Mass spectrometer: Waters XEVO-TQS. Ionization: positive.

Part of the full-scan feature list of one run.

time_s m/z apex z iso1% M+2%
705 450.138 1.8e7 - - -
705 427.600 1.7e7 - - -
705 369.142 1.7e7 - - -
705 409.160 1.6e7 - - -
705 214.503 1.6e7 - - -
706 449.305 5.9e7 - - -
706 449.369 5.5e7 - - -
706 449.626 3.8e7 - - -
706 449.754 2.7e7 - - -
706 280.203 2.4e7 - - -
706 449.882 2.2e7 - - -
706 315.228 2.1e7 - - -
706 280.267 2.1e7 - - -
706 450.330 2.0e7 - - -
706 449.946 1.9e7 - - -
706 279.946 1.8e7 - - -
706 89.176 1.7e7 - - -
706 276.809 1.6e7 - - -
707 448.857 4.5e7 - - -
707 315.100 2.2e7 - - -
707 174.543 1.9e7 - - -
707 173.583 1.9e7 - - -
707 442.134 1.9e7 - - -
707 369.270 1.7e7 - - -
708 448.793 4.2e7 - - -
708 314.844 2.1e7 - - -
708 450.202 1.9e7 - - -
708 213.926 1.9e7 - - -
708 359.794 1.8e7 - - -
708 630.622 1.6e7 - - -
709 280.395 1.8e7 - - -
710 425.231 2.5e7 - - -
710 425.103 2.5e7 - - -
710 425.167 2.3e7 - - -
710 213.990 2.3e7 - - -
711 448.729 2.4e7 - - -
711 425.295 2.3e7 - - -
711 425.039 2.3e7 - - -
711 426.832 2.2e7 - - -
711 425.359 2.2e7 - - -
711 424.975 2.2e7 - - -
711 426.896 2.1e7 - - -
711 425.487 2.1e7 - - -
711 846.053 2.0e7 - - -
711 424.911 2.0e7 - - -
711 279.178 1.7e7 - - -
712 326.626 1.9e7 - - -
712 846.437 1.8e7 - - -
712 59.203 1.8e7 - - -
712 695.284 1.7e7 - - -
712 89.048 1.7e7 - - -
713 846.309 2.2e7 - - -
713 846.245 2.1e7 - - -
713 425.423 2.1e7 - - -
713 846.373 2.0e7 - - -
713 847.013 1.9e7 - - -
713 847.077 1.8e7 - - -
713 425.551 1.7e7 - - -
713 392.897 1.7e7 - - -
713 695.605 1.7e7 - - -
713 118.252 1.7e7 - - -
713 846.501 1.6e7 - - -
714 846.117 2.1e7 - - -
714 846.181 2.1e7 - - -
714 132.725 2.1e7 - - -
714 424.847 2.0e7 - - -
714 423.438 1.9e7 - - -
714 847.141 1.8e7 - - -
714 59.075 1.7e7 - - -
714 392.833 1.6e7 - - -
714 164.361 1.6e7 - - -
714 845.861 1.6e7 - - -
715 845.925 2.2e7 - - -
715 678.831 1.7e7 - - -
715 846.885 1.6e7 - - -
715 847.333 1.6e7 - - -
715 241.462 1.5e7 - - -
716 845.989 2.0e7 - - -
716 80.658 1.7e7 - - -
717 676.270 2.1e7 - - -
717 214.567 1.5e7 - - -
718 100.064 3.5e7 - - -
718 313.115 1.5e7 - - -
719 371.511 1.7e7 - - -
719 279.050 1.6e7 - - -
719 369.334 1.6e7 - - -
720 59.011 1.8e7 - - -
720 69.066 1.6e7 - - -
720 96.989 1.6e7 - - -
720 88.984 1.5e7 - - -
722 366.517 1.6e7 - - -
723 676.334 1.9e7 - - -
723 271.430 1.7e7 - - -
723 695.541 1.7e7 - - -
723 83.156 1.6e7 - - -
723 278.922 1.5e7 - - -
724 148.479 4.0e7 - - -
724 413.002 2.7e7 - - -
724 121.326 2.6e7 - - -
724 163.336 1.9e7 - - -
724 164.297 1.8e7 - - -
724 256.638 1.8e7 - - -
724 149.888 1.8e7 - - -
724 69.130 1.7e7 - - -
724 695.477 1.7e7 - - -
724 58.755 1.6e7 - - -
725 149.376 5.1e7 - - -
725 149.440 3.6e7 - - -
725 120.749 3.3e7 - - -
725 120.685 2.9e7 - - -
725 162.952 2.6e7 - - -
725 120.621 2.6e7 - - -
725 163.016 2.6e7 - - -
725 163.080 2.5e7 - - -
725 163.208 2.4e7 - - -
725 162.824 2.4e7 - - -
725 163.144 2.4e7 - - -
725 162.888 2.3e7 - - -
725 413.386 2.3e7 - - -
725 301.846 2.3e7 - - -
725 150.080 1.8e7 - - -
725 162.632 1.8e7 - - -
725 117.867 1.8e7 - - -
725 163.721 1.7e7 - - -
725 149.504 1.7e7 - - -
725 121.390 1.7e7 - - -
725 150.144 1.7e7 - - -
726 301.589 4.6e7 - - -
726 301.654 3.6e7 - - -
726 302.038 3.2e7 - - -
726 300.565 3.2e7 - - -
726 302.294 3.1e7 - - -
726 301.910 2.7e7 - - -
726 301.718 2.7e7 - - -
726 302.230 2.7e7 - - -
726 302.102 2.7e7 - - -
726 301.782 2.6e7 - - -
726 413.258 2.6e7 - - -
726 302.166 2.5e7 - - -
726 302.358 2.4e7 - - -
726 301.974 2.4e7 - - -
726 412.938 2.3e7 - - -
726 162.760 2.2e7 - - -
726 163.272 2.2e7 - - -
726 162.696 2.0e7 - - -
726 442.390 1.7e7 - - -
726 97.118 1.6e7 - - -
727 413.194 2.5e7 - - -
727 413.130 2.3e7 - - -
727 676.398 2.2e7 - - -
727 95.132 2.0e7 - - -
727 413.514 2.0e7 - - -
727 413.578 1.8e7 - - -
727 120.557 1.7e7 - - -
727 676.654 1.6e7 - - -
727 480.998 1.6e7 - - -
728 413.322 2.7e7 - - -
728 413.066 2.5e7 - - -
728 412.874 2.1e7 - - -
728 412.810 2.0e7 - - -
728 481.062 1.8e7 - - -
728 415.243 1.7e7 - - -
728 337.191 1.6e7 - - -
729 442.198 1.9e7 - - -
729 442.262 1.8e7 - - -
729 82.772 1.6e7 - - -
729 110.887 1.4e7 - - -
730 163.849 1.8e7 - - -
730 442.134 1.6e7 - - -
730 150.016 1.5e7 - - -
730 111.207 1.5e7 - - -
731 481.319 1.9e7 - - -
731 136.375 1.9e7 - - -
731 359.794 1.8e7 - - -
731 279.242 1.8e7 - - -
731 423.502 1.8e7 - - -
732 284.301 2.6e7 - - -
732 284.173 2.6e7 - - -
732 284.493 2.2e7 - - -
732 413.450 2.1e7 - - -
732 284.557 1.8e7 - - -
733 283.596 5.3e7 - - -
733 282.700 4.8e7 - - -
733 283.724 3.0e7 - - -
733 283.660 2.9e7 - - -
733 284.045 2.6e7 - - -
733 284.237 2.6e7 - - -
733 284.109 2.5e7 - - -
733 284.365 2.4e7 - - -
733 283.852 2.4e7 - - -
733 283.788 2.4e7 - - -
733 283.916 2.3e7 - - -
733 284.429 2.2e7 - - -
733 136.311 2.1e7 - - -
733 81.235 1.6e7 - - -
733 424.975 1.5e7 - - -
734 422.862 1.8e7 - - -
734 695.541 1.6e7 - - -
735 163.913 1.9e7 - - -
735 228.527 1.9e7 - - -
